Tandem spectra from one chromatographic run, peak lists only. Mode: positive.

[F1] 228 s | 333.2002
331.1831:100
149.0995:63
295.0252:48
219.1398:44
181.0526:38
245.0569:36
121.1009:35
231.0945:35
317.2038:35
310.9149:34
327.1709:34
189.0940:33
201.1418:33
145.0972:32
229.2014:32
289.2218:32
291.1883:32
155.0562:30
157.1076:30
183.1126:30
322.2038:30
330.2598:30
107.0517:29
186.0655:28
227.0669:28
235.1331:28
322.6720:28
205.1245:27

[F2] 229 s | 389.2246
389.2282:100
130.0857:32
128.0720:29
368.2444:29
353.2538:28
387.2133:27
387.2613:20
352.2485:15
323.2120:14
354.2452:14
291.2019:14
252.1235:14
386.2596:13
145.1044:11
182.1174:11
167.1441:10
275.8541:10
136.1251:10
160.0677:10
341.2331:10
359.2034:10
129.0727:10
201.1051:9
178.1692:9
273.1895:9
386.2075:9
226.1861:9
275.1955:9

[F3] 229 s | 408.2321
292.1157:100
408.2355:66
406.2556:26
306.1312:15
293.1168:13
390.2257:9
207.0848:8
152.0679:8
208.0949:5
307.1366:5
239.0759:4
262.1005:4
222.1090:4
150.0526:4
391.2274:3

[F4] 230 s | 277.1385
277.1414:100
275.1603:14
221.1581:5
95.0929:4
163.0779:4
259.1175:4
188.8473:4
211.0672:3
221.0292:3
247.1734:3
203.1449:3
158.1017:3
265.1044:3
191.0363:3
230.0544:3
231.1667:3
266.1359:3
231.2060:3
245.1686:3
257.1955:3
237.1421:3
171.1174:3
193.1217:3
105.0714:2
133.1021:2
250.8765:2
109.1083:2
123.0358:2

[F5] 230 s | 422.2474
320.1464:100
422.2495:82
404.2394:26
221.1044:16
405.2455:12
321.1507:12
419.2362:11
316.1527:8
420.2343:7
250.1091:7
166.0844:6
308.0885:6
222.1061:6
389.2204:6
121.0487:6
253.0929:5
279.1169:5
216.0964:5
322.1443:4
203.1307:4
135.0819:4
231.1152:4
387.2358:4
388.2367:4
314.1266:4
133.0975:4
340.1450:4
249.1236:4

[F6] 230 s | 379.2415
379.2454:100
377.2283:18
142.0871:7
377.1919:5
364.2499:5
343.1985:4
315.1893:3
143.0907:3
237.1329:3
236.0950:3
213.1805:3
355.9584:3
107.0577:3
205.1241:3
269.2262:3
223.1516:3
338.6893:3
184.0966:3
171.0784:3
313.0270:3
93.0716:3
106.0059:3
205.0529:3
235.0960:3
329.1299:3
199.1170:3
259.1143:3
291.1198:3

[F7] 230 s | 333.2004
333.2040:100
331.1875:20
312.1402:5
311.1178:5
308.2003:5
290.1358:5
318.1751:5
200.1490:4
317.9373:4
319.0968:4
194.1076:4
295.2639:4
223.0267:4
296.7192:4
143.0853:4
203.0371:4
294.1057:4
297.0965:4
288.2033:4
117.0696:3
211.1106:3
142.0728:3
191.1106:3
145.0634:3
234.1449:3
257.2307:3
315.1893:3
292.0374:3

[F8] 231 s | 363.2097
363.2134:100
361.1956:32
345.2023:17
303.1832:14
292.2320:14
231.1115:10
183.1283:10
134.0705:9
194.1518:9
325.1793:8
174.0983:8
232.8886:8
331.8959:8
117.0696:8
195.1793:8
299.1651:8
317.1781:8
348.2565:8
347.2069:8
97.0613:7
149.0602:7
172.9709:7
305.8513:7
322.2279:7
105.0714:7
129.0484:7
333.2170:7
167.0824:7

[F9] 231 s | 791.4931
406.2551:100
408.2364:39
292.1166:35
407.2580:18
409.2375:8
293.1200:5
437.1946:5
222.1151:3

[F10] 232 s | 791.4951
406.2564:100
408.2354:39
407.2597:29
292.1170:28
409.2389:9
293.1205:8
390.2236:4
166.0830:3

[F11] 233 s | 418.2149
418.2184:100
320.1458:18
222.1089:17
185.0594:14
318.1234:14
415.2405:14
166.0824:14
149.0229:13
359.6747:13
295.0932:12
375.9615:12
283.1508:12
352.2583:11
135.1213:11
302.1646:11
333.1884:11
354.3196:11
167.0286:11
291.1846:11
313.0907:11
275.2128:11
278.1726:10
294.1059:10
153.0279:10
352.1649:10
366.2573:10
381.7142:10
331.6788:10

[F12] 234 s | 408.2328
406.2579:100
408.2368:86
292.1167:77
293.1189:12
390.2241:7
152.0679:6
207.0865:5
208.0941:5
166.0843:4

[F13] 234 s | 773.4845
390.2244:100
406.2579:56
391.2271:37
392.2387:31
389.2295:26
408.2361:21
407.2571:18
292.1139:13
379.2440:11
418.2203:9
409.2417:8
393.2468:7
394.2169:7
207.0855:5
293.1187:5
208.0937:4
380.2498:4
166.0807:4
205.1185:4
405.2421:4
387.2202:4
388.2101:4
152.0691:3
294.1092:3
386.2132:3

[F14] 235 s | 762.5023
379.2463:100
406.2569:67
408.2356:29
292.1159:27
380.2498:17
407.2594:14
409.2354:8
377.2295:4
293.1182:4
378.2307:3
381.2552:3

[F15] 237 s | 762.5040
406.2568:100
379.2461:58
407.2603:23
292.1179:12
380.2495:8
408.2385:7
390.2281:7
381.2495:6
437.1913:5
166.0839:5
377.2245:4
378.2363:4
320.1413:3
438.1960:3

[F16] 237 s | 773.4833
390.2268:100
406.2559:91
392.2404:49
407.2589:29
391.2312:26
393.2480:14
292.1180:10
389.2249:10
408.2375:6
166.0837:6
208.0921:5
386.2098:4
306.1321:4
152.0677:4
379.2441:4
437.1894:4
222.1067:4
320.1465:3
418.2177:3
603.8975:3
200.1774:3

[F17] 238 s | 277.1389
275.1620:100
277.1415:72
275.2314:4

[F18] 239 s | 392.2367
392.2422:100
390.2296:23
389.2372:21
275.2011:10
157.1000:6
121.0740:6
176.0633:6
357.0751:6
389.7323:6
207.1734:6
239.0773:6
251.0944:6
293.1875:6
354.7284:6
142.0256:5
277.1414:5
311.2322:5
344.0883:5
177.1239:5
330.2235:5
208.0883:5
245.1534:5
253.0821:5
297.1278:5
389.3074:5
294.2140:5
309.1729:5
163.1265:5

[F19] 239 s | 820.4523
437.1932:100
438.1966:34
406.2550:34
439.2015:9
407.2596:6
222.1036:4
408.2209:4
404.2397:4

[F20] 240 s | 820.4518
437.1938:100
406.2540:45
438.1976:34
404.2402:12
320.1389:11
407.2546:10
422.2542:6
439.1995:6
222.1088:6
466.2692:5
393.2459:5
320.1669:4
292.1316:4
435.2677:4
437.3471:4
166.0869:4
167.0879:3
278.1197:3
371.2261:3

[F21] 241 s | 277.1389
277.1419:100
275.1617:44
257.1196:8
234.9577:8
216.1086:7
219.0415:7
203.1114:7
215.1354:7
128.0648:7
111.8764:6
153.9035:6
227.0731:6
252.1334:6
237.1335:6
120.0912:6
145.0997:6
243.1726:6
258.2003:6
182.0531:6
162.1165:6
180.9456:6
199.9244:6
175.1456:6
169.9638:5
172.0330:5
165.0950:5
133.1025:5
169.0025:5

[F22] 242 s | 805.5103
406.2565:100
422.2517:73
320.1468:48
437.1953:31
407.2601:28
438.1985:20
423.2539:17
420.2207:15
390.2246:13
321.1515:11
424.2663:11
418.2229:10
322.1504:8
426.2335:8
221.1003:8
222.1065:8
408.2402:8
418.2608:8
419.2362:7
399.2087:7
166.0880:7
212.0521:6
624.3024:6
390.2548:6
404.2386:6
121.0550:6
292.1170:6
379.2545:6

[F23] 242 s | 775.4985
406.2573:100
392.2423:60
407.2603:25
390.2287:24
393.2436:19
374.2291:9
404.2419:8
222.1093:6
408.2593:5
408.2393:5
391.2341:5
422.2499:5
276.1179:3
166.0833:3

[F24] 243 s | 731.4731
406.2568:100
407.2605:25
348.2166:16
404.2372:10
292.1143:7
408.2447:7
166.0826:5
349.2183:5
222.1130:5
379.2488:4
349.1914:4
422.2550:3
407.3239:3
349.2015:3

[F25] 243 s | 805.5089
406.2574:100
422.2505:80
320.1471:37
423.2545:29
407.2605:19
321.1501:16
404.2421:15
437.1955:15
418.2273:10
424.2675:10
392.2359:9
419.2314:8
292.1083:8
222.1179:8
421.2391:7
420.2379:7
417.2666:7
408.1489:6
221.1026:6
276.1255:6
408.2377:6
405.2451:5
166.1042:5
189.0613:5
250.1149:5
438.2032:5
643.2979:5
403.2501:5

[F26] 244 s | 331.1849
331.1880:100
235.0840:5
310.2164:5
240.1924:5
137.1393:4
313.0977:4
292.0206:4
230.1240:4
160.1455:4
314.6915:4
301.1793:4
322.6966:4
140.1413:4
256.9053:4
311.1707:4
296.1369:4
316.1196:4
157.1049:3
307.0869:3
326.0877:3
133.1114:3
153.1362:3
264.1721:3
315.1895:3
212.1096:3
325.1324:3
286.1864:3
313.2526:3

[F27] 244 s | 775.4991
406.2567:100
392.2411:55
407.2589:22
393.2429:13
390.2241:12
404.2413:8
391.2314:5
292.1153:5
408.2621:4
405.2445:4
374.2286:3
166.0847:3

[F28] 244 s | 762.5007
406.2569:100
392.2412:52
379.2455:39
407.2586:30
380.2509:12
408.2536:10
404.2395:10
390.2275:8
292.1168:8
393.2421:7
222.1124:7
376.2075:5
391.2287:4
405.2431:4
166.0800:4
374.2277:4
377.2321:3
418.2298:3

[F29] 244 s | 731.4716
406.2562:100
407.2589:31
404.2413:12
408.2310:11
349.1995:10
292.1140:7
348.2122:7
166.0833:5
392.2424:5
347.1480:4
422.2481:4

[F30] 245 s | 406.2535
406.2583:100
404.2411:13
292.1163:12
166.0850:3
222.1111:2
293.1186:1
331.1859:1
403.7542:1
208.0921:1
236.0892:1
403.2516:1
250.1067:1
346.6802:1

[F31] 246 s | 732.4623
406.2555:100
407.2578:26
404.2363:19
349.1971:19
408.2378:19
292.1142:17
409.2363:9
390.2189:8
392.2405:6
222.1150:6
348.2177:6
407.1878:5
405.2405:5
353.1694:4
166.0774:4
207.0932:4
422.2415:3
347.2097:3
365.1681:3
223.0627:3
408.3212:3
280.0681:3
457.4686:3
273.1499:3

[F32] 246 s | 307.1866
291.1971:100
292.1971:35
223.1324:31
264.1647:28
289.1802:26
171.1037:24
271.1678:19
145.1043:19
273.1829:15
121.1009:14
255.1780:14
305.1774:13
261.1833:12
93.0679:12
272.2198:11
199.1159:10
151.1136:10
199.9720:10
133.1023:10
253.1740:10
224.1401:10
123.0773:9
106.9261:9
254.1598:9
175.8019:9
225.1693:9
233.0045:9
123.1167:9

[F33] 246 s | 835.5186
292.1179:100
452.2621:57
453.2620:30
406.2527:26
293.1188:17
408.1885:10
404.2412:9
347.1854:7
207.0869:7
407.1878:7
450.2033:7
316.6650:7
347.1557:7
365.1424:7
390.1718:7
437.2340:7
409.2025:6
452.2074:6
455.2941:6
176.0316:6
306.1322:6
606.3311:6
437.1789:6
449.2608:6
466.5681:6
468.1859:6
303.1447:6
335.1534:6

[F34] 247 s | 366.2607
193.1594:100
364.2491:38
290.2119:20
194.1637:17
144.1025:10
291.2146:8
109.0659:3
123.0835:3
167.1442:3
142.0871:3

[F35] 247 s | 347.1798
347.1842:100
147.0771:3
345.2093:3
251.1235:3
252.1321:3
214.9194:2
157.1027:2
188.9217:2
259.1085:2
206.0893:2
344.1920:2
324.6882:2
107.0889:2
171.1023:2
175.0303:2
221.1143:2
142.0851:2
185.0570:2
345.1497:2
328.1835:2
163.0352:2
197.1185:2
137.0254:2
283.0843:2
279.0934:2
195.1026:2
305.0644:2
321.0368:2

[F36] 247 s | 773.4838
390.2245:100
404.2406:42
392.2406:39
406.2571:39
391.2317:19
393.2462:16
408.2350:15
292.1157:14
407.2588:12
405.2428:7
293.1185:5
208.0948:5
343.1773:4
374.2449:4
407.1891:3
409.2451:3
166.0826:3
222.1138:3
547.2830:3
264.1208:3

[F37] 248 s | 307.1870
291.1958:100
289.1826:23
292.2029:21
171.1015:20
223.1329:17
123.0811:13
124.9921:13
125.0952:12
273.1834:10
271.1714:10
193.1219:10
104.8984:9
189.1072:9
261.1866:9
248.2015:8
97.1028:8
136.0115:8
179.1110:8
187.1030:8
133.1002:8
205.1617:8
134.0502:7
163.0784:7
188.0664:7
131.0853:7
153.0901:7
169.1060:7
119.0900:7

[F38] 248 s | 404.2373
404.2419:100
292.1161:15
166.0839:4
390.2230:2
402.2362:1
164.0688:1
207.0849:1
377.1822:1
204.1002:1
121.0509:1
222.1101:1
345.1689:1
347.1585:1
346.1736:1
338.1631:1
208.0978:1
339.6685:1
340.1822:1
126.0903:1
152.0683:1
236.0898:1
262.1027:1
320.2274:1

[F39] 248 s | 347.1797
347.1835:100
218.0203:6
345.2023:5
329.1455:5
151.0867:4
285.1035:4
107.0970:4
267.2349:4
287.2112:4
309.0924:4
91.0551:4
205.1130:4
131.0824:3
221.1584:3
253.0821:3
331.1862:3
305.6658:3
300.1442:3
304.1227:3
166.0501:3
212.0750:3
277.2474:3
162.1340:3
211.1443:3
158.9641:3
251.1291:3
308.0890:3
327.2535:3

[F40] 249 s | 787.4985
404.2410:100
406.2570:84
292.1169:41
408.2365:41
405.2446:29
407.1877:17
407.2606:16
409.2361:8
166.0861:8
390.2209:6
392.2389:5
418.2238:5
293.1198:5
275.1203:4
152.0684:3
409.1774:3

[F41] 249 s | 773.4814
390.2258:100
404.2404:45
392.2411:40
406.2564:35
391.2285:31
292.1154:19
407.1844:15
408.2347:12
405.2445:12
407.2643:12
393.2433:11
374.2277:7
152.0677:6
410.2419:6
452.2638:5
208.0998:4
293.1180:4
264.1153:4
409.2346:4
166.0860:3
324.7021:3
389.2388:3
320.1509:3
388.2360:3
275.1352:3

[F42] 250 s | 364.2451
193.1594:100
364.2477:40
194.1617:20
290.2117:15
144.1017:9
318.2045:5
319.2056:4
362.2333:4
361.2393:4
291.2148:3

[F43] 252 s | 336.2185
336.2220:100
103.0772:42
334.2079:24
327.1704:20
167.0852:19
199.1227:19
302.2233:18
184.0930:18
103.1180:17
317.2033:17
321.1500:17
208.0392:16
247.1110:16
189.1156:16
215.0678:16
257.1446:16
321.2430:16
251.0973:15
161.1293:15
167.0517:15
237.0900:15
207.1359:14
207.1732:13
238.9109:13
258.8646:13
316.2186:13
319.1808:13
109.0771:13

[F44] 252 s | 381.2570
366.2643:100
379.2466:41
142.0878:23
348.2552:20
144.1036:11
292.2301:10
228.1244:7
223.1740:7
367.2718:5
379.1903:5
365.2570:5
98.0996:5
188.1045:5
315.1947:5
364.2502:5
291.1939:4
365.1906:4
308.0857:4
283.0674:4
200.9471:4
157.1076:4
342.2229:4
366.1245:4
123.1199:4
274.2310:4
312.1831:3
276.8964:3
303.2084:3

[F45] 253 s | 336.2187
336.2213:100
103.0771:37
183.1180:35
175.1351:25
188.1154:24
334.2043:24
147.1157:21
144.0036:19
262.1094:19
181.1062:18
333.2034:18
128.0760:17
162.1291:17
175.1113:17
245.1972:17
325.2226:17
285.1541:16
319.3129:16
145.0996:16
111.0820:15
185.1354:15
205.1616:15
293.1616:15
301.2316:15
185.0921:15
222.1216:15
266.0748:15
289.1846:15

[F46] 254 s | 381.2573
366.2647:100
379.2429:59
144.1019:31
348.2529:26
142.0858:24
364.2509:15
167.1436:15
379.1865:15
243.2223:12
308.2186:12
237.1519:12
135.0863:12
371.7175:12
131.0872:11
98.0952:11
123.1134:11
266.1457:11
317.6685:11
339.9220:11
367.2605:11
179.0711:10
191.1524:10
341.2333:10
180.1006:10
91.0628:9
128.9561:9
300.9244:9
193.1618:9

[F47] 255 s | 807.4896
422.2513:100
306.1321:74
406.2557:38
404.2408:31
408.2366:28
236.0891:20
405.2447:20
307.1349:19
423.2551:17
407.2564:11
292.1176:11
237.0940:9
409.2386:8
222.1104:8
166.0837:7
152.0688:7
424.2614:6
407.1813:6
293.1166:5
254.0993:4
214.1073:3
308.1358:3
208.0925:3
269.0850:3
176.0786:3
221.1028:3

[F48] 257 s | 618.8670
419.2429:100
419.7421:82
618.8745:70
361.1817:39
400.2715:38
420.2435:33
303.1194:28
255.1093:26
328.1037:26
322.0946:21
232.0908:20
275.1074:19
233.1012:19
421.2393:18
401.2666:16
306.1291:16
256.0847:16
291.1235:16
144.0993:15
366.2633:15
438.2133:14
340.1063:14
302.0890:14
267.0852:13
261.1691:13
382.2540:13
260.1086:13
312.1195:13

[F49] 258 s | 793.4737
390.2229:100
422.2502:72
306.1324:69
392.2393:45
408.2351:44
236.0906:42
391.2301:36
406.2567:28
404.2428:28
307.1316:22
393.2542:21
166.0843:18
407.2574:15
423.2546:14
150.0515:14
308.1465:12
405.2440:12
394.2485:12
214.1055:11
292.1149:11
152.0686:11
222.1090:11
409.2412:9
394.2175:8
793.4734:8
269.0867:7
393.2015:7
254.1046:7

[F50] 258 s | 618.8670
618.8748:100
419.2424:83
419.7443:72
400.2685:55
420.2478:42
260.0999:22
401.2732:19
361.1821:17
303.1219:16
144.1027:16
361.6896:16
322.0971:16
340.1077:16
269.1124:15
391.1582:13
233.0975:13
422.2479:12
438.2160:12
256.0881:11
310.1607:10
261.1176:10
284.0802:10
352.1756:10
382.2610:10
353.1890:9
227.1040:9
325.1758:9
297.1220:8

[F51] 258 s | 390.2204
390.2260:100
353.2544:14
240.1223:10
128.0677:10
388.2120:10
130.0840:9
259.1305:8
352.2536:8
241.1266:7
300.2719:6
169.1551:6
236.0910:5
387.2566:5
130.1022:5
347.1372:5
190.0201:5
277.1419:5
186.1061:5
315.6706:5
322.7005:5
150.0512:5
276.0027:5
209.1491:5
290.1533:5
333.1742:5
239.0958:5
330.1801:5
335.6711:5

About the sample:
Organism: Cyanobacteria
Instrument: maXis
Study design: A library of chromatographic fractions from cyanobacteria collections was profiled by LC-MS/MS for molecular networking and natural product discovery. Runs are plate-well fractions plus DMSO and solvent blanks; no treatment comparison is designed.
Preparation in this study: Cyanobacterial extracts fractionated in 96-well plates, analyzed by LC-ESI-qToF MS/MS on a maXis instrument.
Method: LC-ESI-qToF MS/MS, maXis
Data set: Cyanobacteria
